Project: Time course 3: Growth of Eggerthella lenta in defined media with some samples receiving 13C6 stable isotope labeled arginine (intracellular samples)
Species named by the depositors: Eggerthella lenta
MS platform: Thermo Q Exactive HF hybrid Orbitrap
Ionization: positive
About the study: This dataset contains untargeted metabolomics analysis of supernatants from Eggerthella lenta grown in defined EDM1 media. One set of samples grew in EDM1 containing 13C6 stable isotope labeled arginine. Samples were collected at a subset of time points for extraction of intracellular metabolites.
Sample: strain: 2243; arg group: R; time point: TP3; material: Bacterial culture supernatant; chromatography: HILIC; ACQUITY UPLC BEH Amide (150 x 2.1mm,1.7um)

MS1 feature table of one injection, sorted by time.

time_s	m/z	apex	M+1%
191	214.127	5.8e4	-
191	77.039	5.9e5	-
191	187.144	1.6e5	-
191	198.174	7.5e4	-
191	139.089	5.2e4	-
191	228.008	4.9e4	-
191	202.090	4.8e4	-
191	210.185	4.5e4	-
191	320.884	4.2e4	-
192	183.984	8.3e4	-
192	99.969	5.3e4	-
192	244.263	4.0e4	-
193	112.018	7.6e4	-
193	214.119	7.4e4	-
193	214.055	6.3e4	-
193	214.210	4.9e4	-
193	227.220	4.6e4	-
194	99.014	5.1e4	-
195	160.133	1.3e5	-
195	187.981	5.7e4	-
195	110.522	5.2e4	-
195	437.797	4.6e4	-
195	355.877	4.5e4	-
195	194.159	4.0e4	-
196	198.177	2.7e5	-
196	196.161	2.3e5	-
196	141.953	1.4e5	-
196	214.129	4.9e4	-
196	144.977	4.4e4	-
196	196.180	2.2e5	-
196	208.154	1.2e5	-
196	197.169	7.9e4	-
197	61.040	4.3e5	-
197	215.103	8.3e4	-
197	140.967	6.2e4	-
197	182.970	5.9e4	-
197	184.134	5.1e4	-
197	197.980	4.0e4	-
198	214.143	1.3e5	-
199	60.045	5.2e5	-
199	61.040	4.6e5	-
199	214.064	1.4e5	-
199	220.118	1.3e5	-
199	245.096	8.8e4	-
199	198.196	8.0e4	-
199	99.014	6.1e4	-
199	214.048	5.4e4	-
199	228.232	5.3e4	-
199	218.091	4.3e4	-
200	77.039	5.3e5	-
200	197.168	1.1e5	-
200	99.969	6.5e4	-
200	183.031	5.9e4	-
200	119.072	4.5e4	-
200	226.013	9.7e4	-
200	144.963	5.1e4	-
201	214.029	1.8e5	-
201	90.507	4.5e4	-
201	194.159	4.1e4	-
201	237.006	1.2e5	-
201	215.105	1.0e5	-
201	97.972	8.3e4	-
201	141.929	5.2e4	-
202	198.177	2.6e5	-
202	196.156	8.5e4	-
202	196.218	5.8e4	-
202	109.101	4.9e4	-
202	371.316	4.8e4	-
202	449.815	5.0e4	-
202	140.967	4.3e4	-
203	355.877	5.8e4	-
203	258.886	4.8e4	-
203	99.969	4.7e4	-
204	214.032	3.1e5	-
204	170.081	2.6e5	11
204	318.887	1.2e5	-
204	359.237	8.9e4	-
204	217.098	6.5e4	-
204	201.976	6.3e4	-
205	214.135	4.7e4	-
205	61.040	3.8e5	-
205	214.144	1.6e5	-
205	96.961	1.2e5	-
205	142.159	4.5e4	-
206	77.039	6.0e5	-
206	139.050	2.7e5	-
206	103.131	8.3e4	-
206	196.121	8.1e4	-
206	214.044	5.0e4	-
206	87.004	4.4e4	-
206	200.185	4.1e4	-
207	214.060	1.0e5	-
207	215.105	9.7e4	-
207	213.208	5.6e4	-
207	183.001	4.8e4	-
207	198.196	8.2e4	-
208	300.199	2.9e5	30
208	196.180	2.1e5	-
208	141.990	6.5e4	-
208	599.391	5.1e4	-
208	140.967	4.3e4	-
208	193.170	4.0e4	-
209	97.972	6.6e4	-
209	214.131	5.3e4	-
209	318.227	4.0e4	-
209	214.149	2.8e5	11
210	214.053	8.9e4	-
210	99.014	6.7e4	-
210	214.119	7.6e4	-
210	238.228	4.9e4	-
210	200.075	4.6e4	-
212	214.145	2.6e5	-
212	214.205	4.6e4	-
212	494.813	4.1e4	-
213	214.067	2.7e5	-
213	137.108	7.4e4	-
213	184.540	4.8e4	-
213	125.108	2.4e5	-
213	214.060	1.1e5	-
213	215.105	9.1e4	-
213	115.979	5.8e4	-
213	214.313	4.5e4	-
213	196.145	4.5e4	-
213	99.948	4.1e4	-
213	320.884	3.9e4	-
214	112.956	1.6e5	-
214	144.989	9.9e4	-
214	196.152	8.0e4	-
214	196.121	7.4e4	-
214	233.122	5.6e4	-
214	214.052	5.0e4	-
214	434.822	4.4e4	-
214	214.031	3.0e5	-
214	214.151	1.2e5	-
214	196.156	9.9e4	-
214	184.989	9.4e4	-
214	133.927	5.4e4	-
214	150.055	5.0e4	-
214	343.212	4.6e4	-
214	121.065	4.5e4	-
214	140.967	4.4e4	-
215	197.168	1.1e5	-
215	214.123	8.5e4	-
215	141.948	6.9e4	-
215	182.970	5.6e4	-
216	355.877	5.2e4	-
216	88.112	3.5e5	-
216	214.070	3.5e5	-
216	156.139	2.6e5	-
216	196.117	6.4e4	-
216	146.097	5.1e4	-
217	183.001	5.4e4	-
217	210.185	4.2e4	-
217	228.008	4.1e4	-
218	196.222	5.8e4	-
219	196.179	2.2e5	-
219	198.196	9.8e4	-
219	74.099	5.2e4	-
219	437.797	4.4e4	-
219	218.091	3.9e4	-
219	106.050	3.9e4	-
219	196.162	2.5e5	-
219	96.961	1.1e5	-
219	253.192	1.0e5	-
219	77.999	4.6e4	-
219	100.039	4.2e4	-
220	214.148	3.0e5	10
220	214.977	9.1e4	-
220	196.221	8.2e4	-
220	244.867	4.9e4	-
220	158.024	1.1e5	-
220	213.207	8.0e4	-
221	214.113	2.1e5	-
221	99.014	4.8e4	-
222	144.102	6.0e5	-
222	61.040	4.9e5	-
222	196.181	2.3e5	-
222	182.940	5.2e4	-
222	197.001	5.0e4	-
222	87.004	4.9e4	-
222	200.075	4.2e4	-
222	99.969	3.9e4	-
222	213.213	1.5e5	-
222	197.168	9.4e4	-
222	316.212	7.0e4	-
222	400.822	4.5e4	-
222	246.243	4.5e4	-
222	345.221	4.2e4	-
223	198.177	2.8e5	-
223	182.978	1.3e5	-
223	214.057	6.3e4	-
223	183.031	5.9e4	-
223	214.203	4.4e4	-
223	214.062	8.9e4	-
223	214.212	4.8e4	-
223	99.969	4.5e4	-
223	366.798	4.4e4	-
223	320.884	4.0e4	-
224	214.029	2.3e5	-
224	214.119	8.4e4	-
224	214.127	6.9e4	-
224	99.014	5.2e4	-
224	214.151	1.5e5	-
224	183.985	1.1e5	-
224	223.054	5.0e4	-
225	92.037	5.8e5	5
226	217.098	5.7e4	-
227	255.006	9.0e4	-
227	213.208	6.4e4	-
227	459.835	6.2e4	-
227	214.977	6.1e4	-
227	231.991	4.4e4	-
227	336.311	4.3e4	-
227	193.106	4.0e4	-
228	77.039	6.0e5	-
228	213.980	2.4e5	-
228	142.004	1.5e5	-
228	359.910	1.0e5	-
228	214.131	6.2e4	-
228	99.014	6.0e4	-
228	214.146	2.8e5	-
228	195.123	9.0e4	-
228	320.280	5.3e4	-
229	72.081	6.2e5	-
229	196.159	2.3e5	-
229	141.953	1.5e5	-
229	115.964	8.6e4	-
229	196.220	7.8e4	-
229	74.094	5.1e4	-
229	140.967	4.5e4	-
229	181.139	4.0e4	-
229	198.200	4.0e4	-
229	88.076	3.9e5	-
229	196.156	1.1e5	-
229	196.187	7.4e4	-
230	110.522	5.3e4	-
230	438.379	5.2e4	-
230	154.123	4.0e4	-
231	243.207	1.3e5	-
231	196.162	2.1e5	-
231	99.014	5.1e4	-
232	198.195	9.0e4	-
232	78.042	5.0e4	-
232	61.040	4.9e5	-
232	214.033	2.8e5	-
232	214.054	6.4e4	-
232	213.207	6.3e4	-
232	197.002	5.2e4	-
233	214.977	7.2e4	-
233	183.984	9.5e4	-
233	432.239	4.7e4	-
233	159.973	4.4e4	-
233	140.967	4.3e4	-
234	214.149	2.7e5	-
234	214.119	1.4e5	-
234	214.057	1.1e5	-
235	214.137	4.9e4	-
236	198.196	9.2e4	-
236	196.222	8.4e4	-
236	144.988	5.0e4	-
236	380.337	4.0e4	-
236	196.152	7.0e4	-
237	277.860	5.0e4	-
237	214.070	2.9e5	-
238	260.151	4.2e4	-
239	140.107	3.1e5	13
241	214.146	3.1e5	-
241	162.059	2.2e5	-
241	182.976	1.6e5	-
241	128.107	1.1e5	-
241	196.219	7.6e4	-
241	209.946	6.1e4	-
241	106.050	4.3e4	-
241	99.969	3.9e4	-
241	77.039	5.9e5	7
241	60.045	5.3e5	-
241	198.177	2.7e5	-
241	196.160	2.4e5	-
241	214.030	2.2e5	-
241	99.512	1.9e5	-
241	441.789	9.6e4	47
241	184.989	8.1e4	-
241	112.076	4.9e4	-
241	140.967	4.4e4	-
242	187.127	2.2e5	-
242	166.098	1.4e5	-
242	214.122	9.1e4	-
242	190.144	8.4e4	-
242	214.057	8.2e4	-
242	215.104	7.4e4	-
242	464.724	4.5e4	-
242	278.186	6.2e4	-
242	304.212	4.7e4	-
242	213.974	4.5e4	-
243	214.150	2.1e5	-
243	141.952	1.7e5	-
243	214.116	1.1e5	-
243	214.053	5.7e4	-
243	217.098	5.7e4	-
243	144.963	4.4e4	-
243	196.159	2.4e5	-
243	182.976	1.8e5	-
243	176.144	4.1e4	-
243	80.050	4.0e4	-
243	182.154	3.9e4	-
244	198.177	2.7e5	-
244	96.961	8.7e4	-
244	196.119	7.4e4	-
244	196.188	5.9e4	-
244	210.185	5.8e4	-
244	61.040	4.9e5	-
244	99.014	6.4e4	-
244	106.050	5.4e4	-
245	246.243	4.1e4	-
246	198.195	7.1e4	-
246	74.100	5.3e4	-
246	214.060	8.4e4	-
247	197.168	1.1e5	-
247	214.029	2.2e5	-
247	214.977	7.2e4	-
247	193.106	5.1e4	-
247	165.114	4.6e4	-
247	196.097	4.3e4	-
248	60.045	5.9e5	-
248	214.032	3.0e5	-
248	141.953	1.8e5	-
248	114.128	1.8e5	-
248	214.143	1.3e5	-
248	213.208	9.1e4	-
248	214.048	6.7e4	-
248	141.928	6.6e4	-
248	260.259	5.9e4	-
248	182.940	5.7e4	-
248	194.118	5.0e4	-
248	99.014	5.5e4	-
250	214.122	1.1e5	-
250	214.060	1.0e5	-
250	99.013	5.3e4	-
250	184.134	4.9e4	-
250	438.379	4.9e4	-
250	239.176	4.4e5	16
250	214.035	2.4e5	-
250	214.150	2.3e5	-
250	214.064	1.9e5	-
250	182.976	1.6e5	-
250	182.978	1.6e5	-
250	195.123	1.2e5	-
250	115.964	7.9e4	-
250	196.184	7.8e4	-
250	140.967	5.4e4	-
250	141.971	5.0e4	-
250	154.123	4.8e4	-
250	103.131	4.4e4	-
250	182.941	4.2e4	-
251	214.112	2.2e5	-
251	213.161	4.3e4	-
251	196.150	4.6e4	-
252	196.220	7.0e4	-
252	147.077	3.5e5	-
252	214.204	4.4e4	-
252	216.906	3.9e4	-
253	86.060	5.6e5	-
253	214.031	2.9e5	-
254	192.102	2.5e5	-
254	100.932	2.5e5	-
254	141.952	1.9e5	-
254	333.201	1.4e5	-
254	214.977	9.8e4	-
254	242.023	7.9e4	-
254	151.097	6.3e4	-
254	60.058	4.8e4	-
254	213.207	9.1e4	-
254	220.170	6.6e4	-
254	99.969	4.8e4	-
255	196.154	8.4e4	-
256	197.168	1.0e5	-
256	176.129	5.2e4	-
257	183.985	1.2e5	-
257	184.989	1.0e5	-
257	143.090	7.5e4	-
257	140.967	5.6e4	-
257	200.074	4.7e4	-
257	371.316	3.9e4	-
258	332.209	6.0e5	10
258	196.180	2.0e5	-
258	385.125	1.6e5	22
258	215.105	1.0e5	-
258	198.196	8.4e4	-
258	182.998	7.4e4	-
258	214.123	7.2e4	-
258	144.989	6.8e4	-
258	290.196	6.6e4	-
258	78.042	5.2e4	-
258	219.048	5.0e4	-
258	110.522	4.6e4	-
258	258.886	4.5e4	-
258	404.301	4.4e4	-
259	87.092	5.2e5	-
259	98.961	2.5e5	-
259	196.162	2.4e5	-
